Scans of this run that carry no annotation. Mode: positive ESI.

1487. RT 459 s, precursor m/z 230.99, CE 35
{70.54, 590}
{104.51, 370}
{118.35, 150}
{127.34, 436}
{161.11, 999}
{171.24, 567}
{184.25, 725}
{186.24, 418}
{187.18, 245}
{202.99, 197}
{212.31, 745}
{213.36, 229}
{214.33, 696}

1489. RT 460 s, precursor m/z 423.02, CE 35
{184.96, 14}
{186.87, 11}
{231.04, 91}
{299.09, 18}
{316.85, 98}
{318.89, 21}
{327.06, 119}
{343.00, 54}
{360.48, 15}
{361.08, 98}
{387.15, 25}
{404.91, 999}

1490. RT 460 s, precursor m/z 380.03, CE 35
{311.95, 999}

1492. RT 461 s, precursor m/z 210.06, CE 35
{174.98, 66}
{192.94, 999}

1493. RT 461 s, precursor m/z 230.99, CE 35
{86.51, 184}
{106.17, 84}
{115.08, 202}
{130.02, 236}
{144.99, 50}
{147.41, 281}
{155.22, 83}
{168.66, 169}
{184.47, 926}
{202.28, 235}
{203.08, 999}
{212.13, 108}
{213.27, 318}
{214.16, 354}

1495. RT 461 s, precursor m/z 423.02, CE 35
{231.08, 64}
{299.05, 20}
{317.11, 117}
{319.12, 17}
{327.11, 86}
{343.12, 44}
{361.11, 94}
{377.15, 19}
{379.33, 11}
{387.00, 39}
{404.98, 999}

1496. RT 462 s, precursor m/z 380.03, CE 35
{311.95, 999}

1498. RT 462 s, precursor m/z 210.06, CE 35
{175.07, 70}
{192.97, 999}

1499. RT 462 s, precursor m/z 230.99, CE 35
{170.89, 286}
{185.06, 410}
{186.95, 201}
{203.11, 600}
{212.47, 999}
{213.18, 310}
{214.09, 886}
{214.71, 285}

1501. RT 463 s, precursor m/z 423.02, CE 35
{184.91, 11}
{231.02, 98}
{299.05, 20}
{317.02, 79}
{318.96, 20}
{327.09, 157}
{343.01, 28}
{361.00, 79}
{387.04, 40}
{403.84, 16}
{404.93, 999}

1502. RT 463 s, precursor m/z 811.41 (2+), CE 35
{666.57, 168}
{680.21, 553}
{680.94, 157}
{722.77, 176}
{736.73, 999}
{737.38, 350}
{788.27, 212}
{788.94, 75}
{793.58, 116}
{1066.46, 76}
{1164.64, 133}
{1165.50, 179}
{1166.44, 75}
{1222.57, 71}

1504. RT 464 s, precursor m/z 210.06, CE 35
{175.12, 58}
{193.01, 999}

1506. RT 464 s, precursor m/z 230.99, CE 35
{114.41, 274}
{131.31, 145}
{135.25, 221}
{155.27, 343}
{170.16, 504}
{170.87, 360}
{185.29, 842}
{186.86, 230}
{194.21, 366}
{198.40, 999}
{201.38, 193}
{203.29, 792}
{212.90, 799}
{214.15, 368}

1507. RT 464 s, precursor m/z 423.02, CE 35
{231.01, 78}
{298.84, 25}
{316.91, 97}
{318.86, 16}
{327.03, 108}
{335.08, 15}
{343.04, 43}
{361.04, 84}
{386.97, 37}
{404.91, 999}

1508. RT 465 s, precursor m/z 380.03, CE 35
{312.01, 999}

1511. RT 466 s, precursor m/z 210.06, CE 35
{175.08, 60}
{193.02, 999}

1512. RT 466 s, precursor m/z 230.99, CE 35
{86.37, 135}
{106.48, 464}
{129.30, 93}
{133.39, 57}
{140.83, 174}
{143.11, 123}
{148.06, 285}
{158.92, 141}
{175.16, 499}
{186.11, 752}
{203.27, 207}
{212.45, 98}
{213.10, 999}
{214.22, 105}

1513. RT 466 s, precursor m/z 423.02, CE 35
{230.98, 42}
{290.97, 11}
{298.94, 32}
{316.97, 49}
{319.03, 13}
{326.99, 94}
{334.85, 17}
{342.96, 23}
{361.06, 82}
{387.00, 35}
{404.97, 999}

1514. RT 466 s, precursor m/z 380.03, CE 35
{310.15, 30}
{311.20, 136}
{311.97, 999}

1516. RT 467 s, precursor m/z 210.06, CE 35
{175.09, 65}
{192.94, 999}

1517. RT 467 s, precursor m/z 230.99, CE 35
{103.09, 158}
{125.35, 97}
{129.32, 51}
{175.30, 155}
{184.29, 453}
{186.98, 156}
{188.49, 145}
{201.99, 239}
{212.25, 70}
{213.22, 999}
{214.12, 344}

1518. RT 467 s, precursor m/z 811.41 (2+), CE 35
{665.86, 50}
{666.47, 121}
{680.21, 475}
{680.99, 142}
{722.79, 138}
{736.87, 999}
{737.84, 34}
{788.51, 184}
{793.62, 94}
{1066.56, 56}
{1164.43, 70}
{1165.55, 151}
{1166.57, 37}
{1222.56, 88}

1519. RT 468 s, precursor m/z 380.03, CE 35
{311.92, 999}

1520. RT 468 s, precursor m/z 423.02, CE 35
{231.12, 61}
{289.15, 11}
{298.86, 17}
{316.99, 71}
{319.03, 10}
{327.05, 74}
{327.69, 10}
{343.08, 13}
{361.05, 97}
{386.95, 29}
{390.83, 14}
{404.93, 999}
{413.28, 11}

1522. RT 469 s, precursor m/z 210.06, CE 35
{175.05, 59}
{192.96, 999}

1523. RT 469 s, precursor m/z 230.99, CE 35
{124.25, 187}
{144.37, 225}
{159.06, 122}
{185.15, 294}
{186.71, 669}
{190.03, 195}
{199.34, 572}
{207.42, 136}
{211.88, 999}
{213.06, 365}

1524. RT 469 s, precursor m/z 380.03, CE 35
{311.95, 999}

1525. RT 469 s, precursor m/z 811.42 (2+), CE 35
{666.24, 99}
{680.19, 408}
{680.87, 113}
{722.81, 97}
{736.90, 999}
{737.86, 52}
{788.30, 162}
{788.99, 56}
{793.74, 86}
{1066.58, 61}
{1164.66, 91}
{1165.51, 111}
{1166.60, 45}
{1222.58, 74}

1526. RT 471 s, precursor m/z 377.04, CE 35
{308.07, 324}
{308.99, 999}
{359.19, 14}

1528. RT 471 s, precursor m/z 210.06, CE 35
{175.06, 61}
{192.98, 999}

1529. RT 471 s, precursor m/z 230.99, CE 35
{129.40, 579}
{135.32, 400}
{145.30, 354}
{147.35, 435}
{171.26, 462}
{184.23, 980}
{185.10, 417}
{187.03, 848}
{189.38, 353}
{199.16, 999}
{212.41, 381}
{213.24, 288}
{214.30, 490}
{216.13, 574}

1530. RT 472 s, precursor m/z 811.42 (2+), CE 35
{666.19, 158}
{679.92, 129}
{680.52, 542}
{722.91, 185}
{736.82, 999}
{737.50, 233}
{788.29, 158}
{788.96, 68}
{794.02, 78}
{1065.44, 58}
{1066.49, 76}
{1164.49, 82}
{1165.54, 179}
{1222.59, 90}

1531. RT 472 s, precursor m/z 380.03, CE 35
{310.06, 11}
{311.92, 999}

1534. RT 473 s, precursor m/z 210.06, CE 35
{175.08, 58}
{193.02, 999}

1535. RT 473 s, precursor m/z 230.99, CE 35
{71.39, 291}
{84.30, 193}
{121.34, 250}
{147.19, 231}
{149.21, 351}
{155.09, 191}
{159.22, 881}
{171.20, 410}
{175.26, 263}
{185.39, 270}
{199.22, 240}
{202.39, 172}
{203.30, 240}
{213.24, 999}

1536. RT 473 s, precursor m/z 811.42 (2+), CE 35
{666.36, 160}
{680.24, 532}
{681.06, 167}
{722.76, 98}
{736.75, 999}
{737.46, 290}
{788.24, 153}
{788.91, 106}
{793.58, 108}
{1066.40, 71}
{1164.48, 62}
{1165.54, 204}
{1166.53, 74}
{1222.60, 66}

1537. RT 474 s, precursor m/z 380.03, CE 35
{311.91, 999}

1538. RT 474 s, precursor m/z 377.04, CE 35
{307.98, 323}
{309.05, 999}
{359.01, 15}

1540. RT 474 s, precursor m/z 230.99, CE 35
{113.12, 110}
{114.01, 247}
{115.35, 448}
{118.17, 89}
{124.14, 126}
{127.34, 126}
{129.42, 426}
{173.02, 104}
{185.14, 452}
{188.26, 154}
{199.23, 152}
{202.15, 306}
{213.20, 741}
{214.20, 999}

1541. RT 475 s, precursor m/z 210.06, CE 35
{175.09, 63}
{192.49, 139}
{193.11, 999}

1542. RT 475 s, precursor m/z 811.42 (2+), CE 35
{666.11, 146}
{667.10, 62}
{679.79, 147}
{680.44, 583}
{723.01, 166}
{736.79, 999}
{737.47, 349}
{788.45, 246}
{793.56, 121}
{1066.42, 85}
{1164.55, 82}
{1165.53, 186}
{1166.53, 53}
{1222.58, 111}

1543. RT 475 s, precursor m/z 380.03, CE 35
{311.91, 999}
{336.06, 12}

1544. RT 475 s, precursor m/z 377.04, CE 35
{287.12, 11}
{296.21, 11}
{308.06, 336}
{309.05, 999}
{359.06, 11}

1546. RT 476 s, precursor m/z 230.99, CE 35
{109.16, 359}
{114.17, 286}
{141.29, 459}
{142.39, 999}
{148.08, 369}
{149.16, 850}
{159.06, 812}
{169.28, 342}
{185.11, 610}
{187.90, 382}
{195.37, 888}
{203.16, 699}
{212.37, 377}
{213.30, 354}

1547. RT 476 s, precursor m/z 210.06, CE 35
{175.05, 59}
{192.46, 138}
{193.11, 999}

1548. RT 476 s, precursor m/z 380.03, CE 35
{309.96, 22}
{311.21, 135}
{311.96, 999}
{335.97, 12}

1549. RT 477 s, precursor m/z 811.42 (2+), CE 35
{666.42, 153}
{680.25, 555}
{680.96, 160}
{722.78, 138}
{728.00, 97}
{736.77, 999}
{737.47, 343}
{788.51, 210}
{793.61, 135}
{1066.57, 85}
{1164.51, 77}
{1165.45, 197}
{1166.60, 52}
{1222.53, 100}

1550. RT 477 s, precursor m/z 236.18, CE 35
{86.29, 999}
{87.29, 170}
{119.33, 10}
{166.21, 106}

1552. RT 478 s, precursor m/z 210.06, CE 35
{174.98, 64}
{192.93, 999}

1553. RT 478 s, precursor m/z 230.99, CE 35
{114.30, 283}
{116.24, 187}
{143.42, 423}
{158.08, 249}
{169.24, 431}
{185.20, 405}
{186.50, 214}
{195.07, 313}
{199.29, 764}
{202.32, 587}
{212.14, 482}
{213.08, 552}
{214.02, 583}
{222.33, 999}

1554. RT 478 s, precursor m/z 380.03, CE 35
{311.86, 999}

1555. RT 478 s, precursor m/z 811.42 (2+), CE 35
{665.95, 69}
{666.55, 139}
{679.77, 130}
{680.49, 515}
{722.90, 167}
{736.73, 999}
{737.45, 272}
{788.33, 210}
{793.29, 68}
{793.90, 80}
{1066.49, 69}
{1164.47, 82}
{1165.47, 164}
{1222.56, 86}

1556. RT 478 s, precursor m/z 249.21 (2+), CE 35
{86.31, 186}
{101.17, 88}
{115.22, 374}
{117.27, 160}
{151.15, 99}
{172.48, 209}
{173.15, 999}
{189.15, 103}
{193.19, 98}
{203.12, 121}
{207.22, 68}
{221.18, 70}
{231.13, 313}
{234.14, 86}

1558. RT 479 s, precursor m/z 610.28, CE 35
{195.13, 152}
{196.11, 77}
{365.20, 79}
{366.18, 150}
{368.20, 68}
{369.24, 89}
{397.18, 479}
{398.21, 977}
{436.11, 62}
{437.28, 140}
{448.21, 491}
{449.18, 999}
{577.55, 57}
{578.37, 409}

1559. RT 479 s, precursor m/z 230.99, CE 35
{107.54, 288}
{119.23, 232}
{121.22, 161}
{122.24, 341}
{146.43, 210}
{171.16, 387}
{175.53, 222}
{187.31, 666}
{188.20, 216}
{199.31, 355}
{212.20, 999}
{213.21, 899}
{214.10, 352}
{224.64, 907}

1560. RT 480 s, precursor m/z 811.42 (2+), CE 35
{666.42, 163}
{680.12, 486}
{680.96, 165}
{722.69, 157}
{727.96, 68}
{736.75, 999}
{737.46, 318}
{788.46, 277}
{793.72, 90}
{1066.40, 65}
{1164.43, 76}
{1165.47, 200}
{1166.50, 57}
{1222.51, 76}

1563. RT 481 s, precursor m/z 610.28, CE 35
{195.19, 111}
{236.26, 63}
{365.11, 70}
{366.20, 142}
{368.15, 50}
{369.12, 88}
{397.24, 468}
{398.21, 999}
{436.24, 81}
{437.23, 87}
{448.23, 403}
{449.17, 935}
{578.30, 405}
{593.26, 54}

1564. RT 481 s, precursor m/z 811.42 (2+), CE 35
{666.18, 141}
{679.79, 108}
{680.46, 565}
{722.81, 143}
{723.51, 62}
{728.55, 56}
{736.79, 999}
{737.48, 317}
{788.43, 229}
{793.62, 117}
{1066.40, 102}
{1164.59, 100}
{1165.52, 168}
{1222.52, 86}

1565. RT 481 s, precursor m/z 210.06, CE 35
{175.06, 60}
{193.02, 999}

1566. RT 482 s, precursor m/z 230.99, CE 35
{81.40, 110}
{130.11, 238}
{159.17, 142}
{169.33, 152}
{184.36, 145}
{187.16, 369}
{188.24, 107}
{189.37, 311}
{202.11, 147}
{203.17, 283}
{207.12, 242}
{212.17, 245}
{212.99, 999}
{217.30, 168}

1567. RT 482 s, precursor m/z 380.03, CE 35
{311.92, 999}
{336.07, 12}

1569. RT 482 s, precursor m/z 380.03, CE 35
{310.17, 14}
{311.94, 999}
{335.98, 12}

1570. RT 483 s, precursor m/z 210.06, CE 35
{175.06, 66}
{193.02, 999}

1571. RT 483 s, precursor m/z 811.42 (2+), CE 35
{666.18, 106}
{680.24, 407}
{680.98, 110}
{722.91, 168}
{728.16, 49}
{736.36, 122}
{736.97, 999}
{788.50, 208}
{793.99, 82}
{1066.52, 76}
{1164.56, 78}
{1165.52, 160}
{1166.53, 57}
{1222.57, 77}

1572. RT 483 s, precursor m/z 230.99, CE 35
{129.08, 301}
{147.20, 258}
{153.38, 213}
{158.34, 344}
{163.99, 280}
{165.23, 221}
{179.25, 642}
{184.23, 465}
{185.19, 659}
{186.94, 374}
{199.30, 188}
{201.21, 223}
{213.00, 999}
{214.22, 742}

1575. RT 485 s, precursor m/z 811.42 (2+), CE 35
{666.28, 185}
{680.22, 506}
{680.92, 228}
{722.93, 209}
{727.55, 60}
{736.73, 999}
{737.49, 330}
{788.51, 231}
{793.85, 79}
{1066.40, 79}
{1164.47, 99}
{1165.55, 212}
{1166.42, 57}
{1222.47, 107}

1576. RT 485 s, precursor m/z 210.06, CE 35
{175.11, 54}
{192.94, 999}

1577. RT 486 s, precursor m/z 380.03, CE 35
{311.94, 999}

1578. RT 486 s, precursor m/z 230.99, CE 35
{130.16, 292}
{144.23, 421}
{149.15, 552}
{164.23, 334}
{167.10, 257}
{169.26, 321}
{184.22, 331}
{189.17, 483}
{195.52, 267}
{198.07, 340}
{202.09, 380}
{203.08, 410}
{210.67, 779}
{212.89, 999}

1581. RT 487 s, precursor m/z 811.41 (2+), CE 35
{666.18, 96}
{680.23, 400}
{680.98, 90}
{722.76, 115}
{728.03, 45}
{736.87, 999}
{788.35, 123}
{793.61, 74}
{1065.48, 48}
{1066.48, 59}
{1164.46, 75}
{1165.53, 143}
{1221.77, 39}
{1222.55, 53}

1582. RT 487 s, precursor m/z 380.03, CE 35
{311.88, 999}

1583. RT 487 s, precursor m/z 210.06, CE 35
{175.08, 63}
{192.96, 999}

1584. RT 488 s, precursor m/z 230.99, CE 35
{135.27, 285}
{141.28, 131}
{143.33, 190}
{157.06, 203}
{159.00, 360}
{171.27, 153}
{173.14, 164}
{185.02, 401}
{187.16, 242}
{202.69, 300}
{203.30, 280}
{211.75, 218}
{213.02, 999}
{218.12, 133}

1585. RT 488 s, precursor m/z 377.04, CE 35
{308.00, 285}
{308.99, 999}

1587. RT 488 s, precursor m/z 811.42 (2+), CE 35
{666.19, 168}
{680.18, 546}
{681.01, 178}
{722.67, 122}
{723.47, 60}
{736.75, 999}
{737.49, 308}
{788.46, 218}
{794.06, 69}
{1066.57, 69}
{1164.44, 108}
{1165.47, 195}
{1166.59, 65}
{1222.56, 73}

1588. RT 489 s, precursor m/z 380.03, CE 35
{311.36, 117}
{311.97, 999}

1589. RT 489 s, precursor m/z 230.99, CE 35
{106.44, 179}
{124.16, 134}
{128.87, 135}
{149.22, 194}
{169.19, 661}
{171.22, 197}
{182.10, 210}
{184.25, 231}
{185.20, 437}
{189.20, 256}
{199.05, 170}
{212.33, 326}
{213.23, 999}
{213.98, 295}

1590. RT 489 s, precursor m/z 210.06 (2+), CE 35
{175.01, 66}
{193.01, 999}

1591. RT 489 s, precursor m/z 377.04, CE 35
{307.98, 334}
{308.94, 999}

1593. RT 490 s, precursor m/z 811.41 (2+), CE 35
{666.52, 146}
{680.16, 495}
{680.92, 195}
{722.80, 135}
{723.65, 50}
{727.99, 66}
{736.77, 999}
{737.44, 304}
{788.44, 246}
{793.45, 94}
{1066.47, 53}
{1164.54, 56}
{1165.48, 186}
{1222.48, 69}

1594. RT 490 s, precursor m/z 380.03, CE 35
{310.02, 10}
{311.94, 999}

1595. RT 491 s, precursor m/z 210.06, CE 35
{175.04, 55}
{192.98, 999}

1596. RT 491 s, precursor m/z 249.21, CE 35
{86.36, 36}
{101.19, 72}
{115.06, 375}
{117.23, 102}
{132.38, 31}
{171.83, 36}
{172.52, 233}
{173.15, 999}
{174.39, 41}
{175.20, 67}
{176.95, 24}
{193.16, 25}
{207.06, 25}
{231.11, 143}

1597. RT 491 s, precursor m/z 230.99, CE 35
{70.28, 118}
{107.38, 178}
{129.49, 115}
{147.25, 174}
{171.30, 150}
{174.01, 111}
{178.43, 207}
{184.11, 110}
{185.22, 324}
{188.81, 150}
{212.43, 370}
{213.16, 999}
{214.19, 310}
{222.56, 133}

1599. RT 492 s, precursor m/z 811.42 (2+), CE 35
{666.32, 195}
{680.15, 544}
{680.91, 175}
{722.66, 137}
{728.04, 84}
{736.72, 999}
{737.42, 310}
{788.31, 142}
{788.98, 78}
{793.61, 97}
{1066.48, 65}
{1164.48, 107}
{1165.48, 192}
{1222.64, 74}

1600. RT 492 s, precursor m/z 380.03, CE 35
{309.99, 18}
{311.22, 125}
{311.97, 999}
{336.07, 10}

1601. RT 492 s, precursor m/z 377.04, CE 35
{307.96, 290}
{309.00, 999}

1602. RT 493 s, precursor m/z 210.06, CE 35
{175.07, 59}
{192.95, 999}

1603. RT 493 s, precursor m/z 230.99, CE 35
{110.16, 360}
{142.42, 220}
{158.96, 548}
{169.10, 432}
{171.15, 443}
{184.06, 367}
{185.17, 821}
{186.32, 584}
{189.62, 488}
{202.16, 293}
{203.62, 297}
{208.29, 362}
{212.67, 525}
{213.30, 999}

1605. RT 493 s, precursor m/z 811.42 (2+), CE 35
{666.26, 125}
{679.79, 78}
{680.46, 463}
{681.35, 48}
{722.99, 156}
{736.91, 999}
{737.98, 45}
{788.49, 217}
{793.63, 106}
{1066.56, 58}
{1164.59, 65}
{1165.57, 152}
{1166.58, 48}
{1222.52, 69}

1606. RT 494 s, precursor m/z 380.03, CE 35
{311.93, 999}
{336.02, 14}

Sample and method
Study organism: Spinacia oleracea
Mass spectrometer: LTQ-FT (Thermo Fisher Scientific)
Run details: organism: Spinacia oleracea; tissue: leaf; cultivar: Nihon
Study: Comparison of leaf metabolites among spinach varieties
Repository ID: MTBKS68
